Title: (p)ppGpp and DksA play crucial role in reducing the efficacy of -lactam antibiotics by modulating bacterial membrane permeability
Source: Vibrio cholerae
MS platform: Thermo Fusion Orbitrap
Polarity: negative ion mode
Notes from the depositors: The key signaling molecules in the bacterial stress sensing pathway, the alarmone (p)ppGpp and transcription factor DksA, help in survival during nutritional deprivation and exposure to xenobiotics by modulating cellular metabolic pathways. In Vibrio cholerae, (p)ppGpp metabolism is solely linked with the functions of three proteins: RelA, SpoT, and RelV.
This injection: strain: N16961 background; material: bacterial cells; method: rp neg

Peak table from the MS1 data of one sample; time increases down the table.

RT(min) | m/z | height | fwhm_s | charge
6.22 | 464.8788 | 3.4e3 | 14 | -
6.22 | 257.9548 | 3.3e3 | 41 | -
6.25 | 165.0192 | 3.2e4 | 16 | -
6.25 | 116.0351 | 2.9e4 | 89 | -
6.25 | 211.9181 | 8.3e3 | 130 | -
6.25 | 201.0769 | 5.8e3 | 23 | -
6.25 | 330.8993 | 4.7e3 | 44 | -
6.25 | 372.9019 | 4.5e3 | 48 | -
6.25 | 249.9050 | 4.1e3 | 21 | -
6.25 | 272.9123 | 3.8e3 | 23 | -
6.25 | 271.8350 | 3.1e3 | 19 | -
6.28 | 82.9717 | 3.4e4 | 50 | -
6.28 | 134.0470 | 3.3e4 | 9 | -
6.28 | 128.9594 | 2.7e4 | 305 | -
6.28 | 172.8320 | 4.8e3 | 179 | -
6.28 | 142.9750 | 4.5e3 | 19 | -
6.28 | 438.8740 | 4.4e3 | 57 | -
6.28 | 151.0399 | 4.2e3 | 30 | -
6.28 | 272.9805 | 3.8e3 | 41 | -
6.28 | 242.9759 | 3.5e3 | 25 | -
6.28 | 232.9445 | 3.4e3 | 27 | -
6.28 | 140.0351 | 2.7e3 | 27 | -
6.31 | 175.0611 | 1.6e4 | 7 | -
6.31 | 90.9927 | 1.5e4 | 16 | -
6.31 | 172.0978 | 4.6e3 | 25 | -
6.31 | 154.9327 | 4.2e3 | 25 | -
6.31 | 146.9875 | 4.2e3 | 16 | -
6.31 | 155.0348 | 3.2e3 | 21 | -
6.31 | 123.0199 | 2.7e3 | 23 | -
6.34 | 188.9331 | 1.0e4 | 191 | -
6.34 | 439.8885 | 8.5e3 | 142 | -
6.34 | 114.9897 | 8.3e3 | 28 | -
6.37 | 177.9569 | 1.3e4 | 223 | -
6.37 | 427.2199 | 1.2e4 | 11 | -
6.37 | 453.0819 | 6.2e3 | 9 | -
6.37 | 192.9589 | 5.4e3 | 140 | -
6.37 | 127.0013 | 4.2e3 | 55 | -
6.37 | 222.9499 | 4.0e3 | 11 | -
6.37 | 447.9186 | 3.8e3 | 30 | -
6.37 | 364.8779 | 3.7e3 | 12 | -
6.37 | 615.8441 | 3.6e3 | 32 | -
6.40 | 111.0086 | 3.7e3 | 48 | -
6.40 | 361.8723 | 2.6e3 | 12 | -
6.40 | 95.0249 | 2.5e3 | 12 | -
6.43 | 130.9440 | 3.3e4 | 131 | -
6.43 | 90.9927 | 1.8e4 | 19 | -
6.43 | 147.9700 | 4.7e3 | 34 | -
6.43 | 226.9093 | 3.9e3 | 53 | -
6.43 | 169.0869 | 3.5e3 | 32 | -
6.43 | 576.8636 | 3.3e3 | 25 | -
6.43 | 112.9706 | 2.5e3 | 11 | -
6.46 | 91.0115 | 1.3e4 | 12 | -
6.46 | 181.9765 | 4.7e3 | 35 | -
6.46 | 420.8414 | 4.1e3 | 11 | -
6.46 | 223.8396 | 3.7e3 | 16 | -
6.46 | 480.8863 | 3.3e3 | 16 | -
6.49 | 100.9334 | 3.0e4 | 119 | -
6.49 | 174.8285 | 6.8e3 | 19 | -
6.49 | 122.8940 | 4.2e3 | 18 | -
6.49 | 320.9038 | 4.0e3 | 30 | -
6.49 | 324.8810 | 3.4e3 | 23 | -
6.49 | 367.0037 | 3.3e3 | 12 | -
6.49 | 112.0038 | 3.1e3 | 18 | -
6.49 | 156.0666 | 2.6e3 | 12 | -
6.52 | 121.0293 | 3.2e4 | 73 | -
6.52 | 91.2350 | 8.4e3 | 18 | -
6.52 | 150.9467 | 4.2e3 | 23 | -
6.55 | 136.8629 | 8.3e3 | 19 | -
6.55 | 224.9214 | 4.6e3 | 32 | -
6.55 | 153.8998 | 4.1e3 | 19 | -
6.55 | 289.9344 | 3.8e3 | 35 | -
6.55 | 553.8746 | 3.4e3 | 19 | -
6.58 | 134.0471 | 3.6e4 | 172 | -
6.58 | 91.0139 | 1.9e4 | 12 | -
6.58 | 358.1987 | 1.6e4 | 5 | -
6.58 | 201.8893 | 6.1e3 | 145 | -
6.58 | 387.8765 | 5.3e3 | 35 | -
6.58 | 284.9249 | 4.4e3 | 12 | -
6.58 | 235.9088 | 3.4e3 | 16 | -
6.60 | 153.0192 | 8.1e3 | 12 | -
6.60 | 146.9875 | 5.1e3 | 32 | -
6.60 | 85.0293 | 4.3e3 | 16 | -
6.60 | 234.9118 | 3.0e3 | 32 | -
6.63 | 332.1619 | 1.2e4 | 7 | -
6.63 | 163.0399 | 9.9e3 | 19 | -
6.63 | 196.9439 | 4.1e3 | 21 | -
6.63 | 617.2255 | 3.4e3 | 67 | -
6.63 | 159.9818 | 3.4e3 | 35 | -
6.66 | 136.8629 | 8.9e3 | 28 | -
6.66 | 453.0819 | 6.9e3 | 9 | -
6.66 | 511.8530 | 5.0e3 | 44 | -
6.66 | 592.8366 | 4.2e3 | 58 | -
6.66 | 728.2288 | 3.9e3 | 30 | -
6.66 | 554.8909 | 3.7e3 | 21 | -
6.66 | 365.8837 | 3.6e3 | 9 | -
6.69 | 152.9784 | 2.0e4 | 199 | -
6.69 | 140.9860 | 1.6e4 | 298 | -
6.69 | 90.9950 | 1.3e4 | 30 | -
6.69 | 257.0055 | 3.5e3 | 28 | -
6.69 | 566.9032 | 2.6e3 | 16 | -
6.72 | 311.1590 | 1.7e4 | 5 | -
6.72 | 199.0976 | 5.4e3 | 42 | -
6.72 | 119.9074 | 3.8e3 | 50 | -
6.75 | 141.0556 | 2.4e4 | 27 | -
6.75 | 159.0662 | 2.0e4 | 18 | -
6.75 | 188.9980 | 5.6e3 | 50 | -
6.75 | 452.8499 | 5.0e3 | 71 | -
6.75 | 315.8779 | 3.4e3 | 16 | -
6.75 | 107.9937 | 3.1e3 | 14 | -
6.78 | 91.0115 | 1.3e4 | 39 | -
6.78 | 428.8715 | 4.1e3 | 27 | -
6.78 | 198.9364 | 3.9e3 | 14 | -
6.78 | 153.0555 | 3.6e3 | 19 | -
6.78 | 101.9408 | 3.4e3 | 41 | -
6.78 | 361.8724 | 2.8e3 | 16 | -
6.81 | 82.9717 | 3.4e4 | 28 | -
6.81 | 390.2037 | 1.2e4 | 7 | -
6.81 | 169.0870 | 4.8e3 | 23 | -
6.81 | 147.9700 | 4.4e3 | 14 | -
6.81 | 447.9187 | 4.4e3 | 43 | -
6.81 | 88.0120 | 4.3e3 | 21 | -
6.81 | 200.0631 | 4.3e3 | 18 | -
6.81 | 469.8400 | 3.7e3 | 21 | -
6.81 | 382.5507 | 3.2e3 | 11 | -
6.81 | 262.9119 | 3.0e3 | 18 | -
6.84 | 180.8996 | 2.1e4 | 325 | -
6.84 | 146.9828 | 5.6e3 | 30 | -
6.84 | 191.9314 | 4.9e3 | 60 | -
6.84 | 201.0769 | 3.8e3 | 14 | -
6.84 | 321.9044 | 3.8e3 | 25 | -
6.84 | 640.8401 | 3.8e3 | 14 | -
6.84 | 396.9215 | 2.8e3 | 11 | -
6.84 | 155.0349 | 2.5e3 | 14 | -
6.87 | 284.9248 | 3.7e3 | 18 | -
6.87 | 576.8640 | 3.6e3 | 11 | -
6.87 | 230.8999 | 3.2e3 | 9 | -
6.90 | 98.0245 | 8.9e3 | 34 | -
6.90 | 114.9897 | 8.7e3 | 34 | -
6.90 | 172.9413 | 4.1e3 | 18 | -
6.93 | 344.1829 | 2.0e4 | 14 | -
6.93 | 201.9061 | 7.3e3 | 25 | -
6.93 | 324.8810 | 2.8e3 | 18 | -
6.93 | 146.0457 | 2.7e3 | 18 | -
6.96 | 357.2146 | 2.2e4 | 7 | -
6.96 | 182.8966 | 7.9e3 | 269 | -
6.96 | 184.9503 | 5.1e3 | 110 | -
6.96 | 256.8933 | 4.6e3 | 23 | -
6.96 | 133.0140 | 3.1e3 | 14 | -
6.99 | 90.9927 | 1.6e4 | 23 | -
6.99 | 438.8741 | 4.0e3 | 16 | -
6.99 | 181.0718 | 3.9e3 | 12 | -
6.99 | 146.9436 | 3.4e3 | 16 | -
7.02 | 230.9559 | 2.2e4 | 229 | -
7.02 | 90.9955 | 1.4e4 | 12 | -
7.02 | 392.8684 | 4.1e3 | 46 | -
7.02 | 667.8584 | 3.6e3 | 12 | -
7.05 | 154.0145 | 1.2e4 | 28 | -
7.05 | 142.0508 | 8.7e3 | 466 | -
7.05 | 143.1076 | 5.3e3 | 19 | -
7.05 | 415.2201 | 5.0e3 | 9 | -
7.05 | 728.2292 | 3.4e3 | 11 | -
7.08 | 165.0192 | 2.0e4 | 18 | -
7.08 | 91.0146 | 1.3e4 | 16 | -
7.08 | 280.9385 | 7.8e3 | 135 | -
7.08 | 158.8466 | 4.1e3 | 30 | -
7.08 | 279.8667 | 3.9e3 | 12 | -
7.08 | 201.1132 | 3.4e3 | 25 | -
7.11 | 330.2037 | 2.1e4 | 11 | -
7.11 | 135.0311 | 4.1e3 | 34 | -
7.11 | 101.9336 | 4.1e3 | 94 | -
7.11 | 330.9208 | 4.0e3 | 23 | -
7.11 | 174.8287 | 3.8e3 | 9 | -
7.11 | 784.1502 | 3.3e3 | 18 | -
7.11 | 164.0352 | 3.1e3 | 12 | -
7.14 | 158.0822 | 1.5e4 | 480 | -
7.14 | 424.9115 | 4.7e3 | 43 | -
7.14 | 155.0712 | 4.7e3 | 55 | -
7.14 | 548.8738 | 4.3e3 | 37 | -
7.14 | 367.9185 | 3.8e3 | 21 | -
7.14 | 185.8657 | 3.6e3 | 9 | -
7.14 | 492.8990 | 3.4e3 | 11 | -
7.17 | 168.9893 | 3.0e4 | 94 | -
7.17 | 207.0122 | 2.7e4 | 9 | -
7.17 | 148.9701 | 1.9e4 | 284 | -
7.17 | 401.2407 | 1.7e4 | 7 | -
7.17 | 208.9366 | 1.3e4 | 135 | -
7.17 | 203.9368 | 3.9e3 | 9 | -
7.17 | 162.9398 | 3.9e3 | 94 | -
7.17 | 128.8779 | 3.8e3 | 12 | -
7.17 | 236.9992 | 3.7e3 | 43 | -
7.17 | 386.8600 | 3.4e3 | 14 | -
7.20 | 200.9980 | 5.7e3 | 51 | -
7.20 | 146.9875 | 5.1e3 | 12 | -
7.20 | 304.9092 | 4.2e3 | 21 | -
7.20 | 223.8395 | 3.1e3 | 21 | -
7.22 | 358.1986 | 2.0e4 | 9 | -
7.22 | 181.9765 | 4.9e3 | 51 | -
7.22 | 147.9700 | 4.6e3 | 51 | -
7.22 | 90.7736 | 4.1e3 | 28 | -
7.22 | 842.3918 | 3.8e3 | 7 | -
7.25 | 172.0978 | 2.4e4 | 7 | -
7.25 | 212.9792 | 1.2e4 | 90 | -
7.25 | 176.9603 | 5.4e3 | 131 | -
7.25 | 119.9074 | 4.9e3 | 19 | -
7.25 | 536.8844 | 4.2e3 | 89 | -
7.25 | 640.8400 | 4.0e3 | 27 | -
7.25 | 150.9468 | 3.5e3 | 30 | -
7.25 | 141.0187 | 3.5e3 | 30 | -
7.28 | 231.9436 | 9.9e3 | 199 | -
7.28 | 343.8938 | 8.9e3 | 241 | -
7.28 | 352.9879 | 4.3e3 | 43 | -
7.28 | 476.8746 | 4.2e3 | 67 | -
7.28 | 525.8669 | 3.8e3 | 19 | -
7.28 | 215.0926 | 3.8e3 | 19 | -
7.28 | 124.0402 | 3.8e3 | 14 | -
7.28 | 155.0349 | 2.9e3 | 16 | -
7.31 | 372.2143 | 2.3e4 | 5 | -
7.31 | 91.0132 | 1.4e4 | 21 | -
7.31 | 167.0349 | 1.0e4 | 12 | -
7.31 | 114.9896 | 8.0e3 | 14 | -
7.31 | 143.1076 | 4.2e3 | 14 | -
7.31 | 163.9413 | 3.3e3 | 30 | -
7.31 | 361.8724 | 3.3e3 | 7 | -
7.34 | 884.5105 | 1.4e4 | 9 | -
7.34 | 302.8991 | 5.6e3 | 213 | -
7.34 | 187.0612 | 4.8e3 | 16 | -
7.34 | 126.9791 | 4.6e3 | 71 | -
7.34 | 222.9503 | 4.1e3 | 16 | -
7.34 | 385.9390 | 4.0e3 | 11 | -
7.37 | 234.9119 | 5.1e3 | 69 | -
7.37 | 143.9353 | 4.5e3 | 32 | -
7.40 | 233.1548 | 1.1e4 | 245 | -
7.40 | 272.9122 | 4.9e3 | 25 | -
7.40 | 381.8681 | 4.0e3 | 41 | -
7.43 | 328.2244 | 1.7e4 | 5 | -
7.43 | 268.0829 | 9.5e3 | 11 | -
7.43 | 200.9196 | 4.0e3 | 19 | -
7.43 | 146.9440 | 3.8e3 | 25 | -
7.46 | 712.8434 | 2.0e4 | 7 | -
7.46 | 90.9931 | 1.9e4 | 19 | -
7.46 | 112.9991 | 1.6e4 | 186 | -
7.46 | 175.9687 | 1.6e4 | 279 | -
7.46 | 186.1135 | 1.4e4 | 11 | -
7.46 | 213.0156 | 8.2e3 | 28 | -
7.46 | 172.9579 | 6.5e3 | 78 | -
7.46 | 142.9961 | 5.4e3 | 43 | -
7.46 | 118.9924 | 5.2e3 | 48 | -
7.46 | 173.1182 | 5.2e3 | 60 | -
7.46 | 113.0005 | 4.0e3 | 21 | -
7.46 | 366.8749 | 3.4e3 | 14 | -
7.49 | 101.0242 | 3.6e4 | 96 | -
7.49 | 90.9955 | 1.2e4 | 46 | -
7.49 | 91.2349 | 6.1e3 | 46 | -
7.49 | 254.9391 | 4.0e3 | 14 | -
7.52 | 91.0144 | 1.7e4 | 21 | -
7.52 | 178.9489 | 8.8e3 | 124 | -
7.52 | 553.8747 | 3.8e3 | 27 | -
7.52 | 150.9986 | 3.7e3 | 60 | -
7.52 | 209.8338 | 3.5e3 | 16 | -
7.55 | 332.9221 | 7.2e3 | 174 | -
7.55 | 289.9344 | 4.1e3 | 32 | -
7.55 | 229.9373 | 3.5e3 | 14 | -
7.55 | 390.8807 | 3.2e3 | 9 | -
7.58 | 570.3147 | 1.1e4 | 7 | -
7.58 | 179.0349 | 1.0e4 | 18 | -
7.58 | 340.2243 | 7.5e3 | 11 | -
7.58 | 388.8740 | 5.6e3 | 62 | -
7.58 | 718.8555 | 4.6e3 | 27 | -
7.58 | 76.9878 | 4.4e3 | 37 | -
7.58 | 128.8779 | 3.7e3 | 21 | -
7.61 | 358.1986 | 1.9e4 | 7 | -
7.61 | 129.0192 | 1.6e4 | 161 | -
7.61 | 147.9628 | 1.2e4 | 248 | -
7.61 | 520.8375 | 4.9e3 | 23 | -
7.64 | 188.9980 | 1.1e4 | 96 | -
7.64 | 344.9115 | 5.8e3 | 85 | -
7.64 | 200.9972 | 5.3e3 | 25 | -
7.64 | 460.8558 | 5.0e3 | 21 | -
7.64 | 174.8288 | 4.9e3 | 50 | -
7.64 | 270.9711 | 4.5e3 | 12 | -
7.67 | 264.9916 | 5.7e3 | 19 | -
7.67 | 147.0297 | 5.3e3 | 81 | -
7.67 | 249.9051 | 4.9e3 | 89 | -
7.70 | 260.0600 | 2.5e4 | 7 | -
7.70 | 91.2348 | 8.4e3 | 28 | -
7.70 | 90.7729 | 7.6e3 | 62 | -
7.70 | 264.9346 | 6.9e3 | 167 | -
7.70 | 447.9186 | 5.4e3 | 25 | -
7.73 | 154.9741 | 3.2e4 | 183 | -
7.73 | 91.0139 | 1.9e4 | 30 | -
7.73 | 164.0352 | 7.8e3 | 14 | -
7.73 | 245.9844 | 6.8e3 | 51 | -
7.73 | 592.8366 | 4.7e3 | 34 | -
7.73 | 297.0169 | 3.7e3 | 18 | -
7.73 | 339.8779 | 3.6e3 | 16 | -
7.73 | 152.9968 | 3.3e3 | 9 | -
7.76 | 219.0306 | 1.2e4 | 11 | -
7.76 | 233.8612 | 5.3e3 | 90 | -
7.76 | 222.9837 | 4.3e3 | 51 | -
7.76 | 277.9908 | 4.0e3 | 16 | -
7.76 | 151.0399 | 3.5e3 | 60 | -
7.79 | 138.0195 | 2.3e4 | 18 | -
7.79 | 195.0639 | 1.1e4 | 7 | -
7.79 | 199.0435 | 8.8e3 | 11 | -
7.79 | 667.8588 | 4.9e3 | 18 | -
7.79 | 297.0005 | 3.4e3 | 11 | -
7.82 | 182.9886 | 3.5e4 | 60 | -
7.82 | 228.9941 | 1.4e4 | 62 | -
7.82 | 196.9843 | 1.1e4 | 58 | -
7.82 | 233.0026 | 7.5e3 | 39 | -
7.82 | 178.9937 | 5.5e3 | 50 | -
7.82 | 548.8739 | 4.5e3 | 18 | -
7.82 | 199.8868 | 3.7e3 | 19 | -
7.84 | 157.0869 | 1.1e4 | 60 | -
7.84 | 162.9987 | 9.8e3 | 122 | -
7.84 | 248.8872 | 7.1e3 | 117 | -
7.84 | 644.8517 | 5.4e3 | 53 | -
7.84 | 103.0035 | 5.1e3 | 27 | -
7.87 | 259.9339 | 2.9e4 | 225 | -
7.87 | 214.9946 | 7.7e3 | 34 | -
7.87 | 113.9260 | 5.3e3 | 62 | -
7.87 | 146.9828 | 5.2e3 | 21 | -
7.90 | 317.0069 | 1.3e4 | 67 | -
7.90 | 127.0763 | 1.2e4 | 9 | -
7.90 | 304.9141 | 9.6e3 | 126 | -
7.90 | 242.9898 | 9.5e3 | 41 | -
7.90 | 155.0097 | 8.0e3 | 168 | -
7.90 | 200.9979 | 6.4e3 | 16 | -
7.90 | 536.8843 | 5.1e3 | 18 | -
7.90 | 248.9220 | 5.0e3 | 67 | -
7.90 | 191.9314 | 4.3e3 | 18 | -
7.93 | 286.9963 | 2.1e4 | 73 | -
7.93 | 91.0140 | 1.8e4 | 18 | -
7.93 | 199.0000 | 1.6e4 | 30 | -
7.93 | 276.9240 | 4.6e3 | 110 | -
7.93 | 382.9987 | 4.5e3 | 21 | -
7.96 | 90.9927 | 1.8e4 | 80 | -
7.96 | 191.0137 | 1.1e4 | 64 | -
7.96 | 269.0056 | 1.0e4 | 92 | -
7.96 | 224.9991 | 8.3e3 | 53 | -
7.96 | 212.9982 | 6.5e3 | 27 | -
7.96 | 118.9924 | 6.4e3 | 23 | -
7.96 | 204.9246 | 5.5e3 | 55 | -
7.96 | 299.0162 | 5.4e3 | 94 | -
7.96 | 149.0030 | 5.0e3 | 12 | -
7.96 | 248.9993 | 4.8e3 | 12 | -
7.96 | 367.9184 | 3.2e3 | 9 | -
7.99 | 269.1033 | 2.5e4 | 7 | -
7.99 | 656.8856 | 5.6e3 | 78 | -
7.99 | 310.9963 | 5.3e3 | 9 | -
7.99 | 134.8945 | 4.2e3 | 23 | -
7.99 | 666.8418 | 3.4e3 | 11 | -
8.02 | 285.0006 | 1.0e4 | 64 | -
8.02 | 292.0110 | 9.1e3 | 48 | -
8.02 | 288.9367 | 7.9e3 | 106 | -
8.02 | 576.8641 | 7.2e3 | 53 | -
8.02 | 547.8566 | 5.5e3 | 147 | -
8.02 | 227.0927 | 5.5e3 | 19 | -
8.02 | 169.0081 | 5.1e3 | 12 | -
8.05 | 334.9976 | 1.5e4 | 66 | -
8.05 | 480.8864 | 5.3e3 | 89 | -
8.05 | 271.0213 | 4.9e3 | 11 | -
8.05 | 461.8816 | 4.4e3 | 18 | -
8.08 | 216.9930 | 1.6e4 | 18 | -
8.08 | 152.9968 | 1.2e4 | 16 | -
8.08 | 289.0120 | 1.1e4 | 73 | -
8.08 | 254.9899 | 9.4e3 | 89 | -
8.08 | 320.8865 | 8.1e3 | 250 | -
8.08 | 324.0126 | 7.0e3 | 16 | -
8.08 | 401.8525 | 6.9e3 | 126 | -
8.08 | 267.0100 | 5.7e3 | 67 | -
8.11 | 223.0200 | 2.1e4 | 37 | -
8.11 | 485.2045 | 1.4e4 | 7 | -
8.11 | 236.9793 | 1.3e4 | 21 | -
8.11 | 221.0043 | 1.2e4 | 71 | -
8.11 | 143.0712 | 1.2e4 | 287 | -
8.11 | 530.8663 | 8.7e3 | 152 | -
8.11 | 400.9095 | 6.5e3 | 90 | -
8.11 | 260.9805 | 5.4e3 | 21 | -
8.11 | 236.9992 | 4.8e3 | 46 | -
8.14 | 261.1345 | 3.1e4 | 9 | -
8.14 | 183.0047 | 1.3e4 | 7 | -
8.14 | 277.9952 | 1.2e4 | 46 | -
8.14 | 292.0064 | 1.2e4 | 64 | -
8.14 | 418.9160 | 1.0e4 | 94 | -
8.14 | 173.0030 | 1.0e4 | 34 | -
8.14 | 361.9694 | 8.6e3 | 20 | -
8.14 | 237.0357 | 7.4e3 | 44 | -
8.14 | 343.9789 | 7.1e3 | 37 | -
8.14 | 243.9470 | 5.4e3 | 27 | -
8.17 | 211.0000 | 2.4e4 | 74 | -
8.17 | 294.9821 | 2.1e4 | 9 | -
8.17 | 463.8962 | 1.5e4 | 137 | -
8.17 | 317.8925 | 8.4e3 | 83 | -
8.17 | 340.8996 | 8.1e3 | 128 | -
8.17 | 154.9924 | 7.6e3 | 69 | -
8.17 | 260.0046 | 7.1e3 | 83 | -
8.17 | 283.0213 | 6.1e3 | 37 | -
8.17 | 303.0275 | 5.0e3 | 18 | -
8.20 | 248.9793 | 8.1e3 | 7 | -
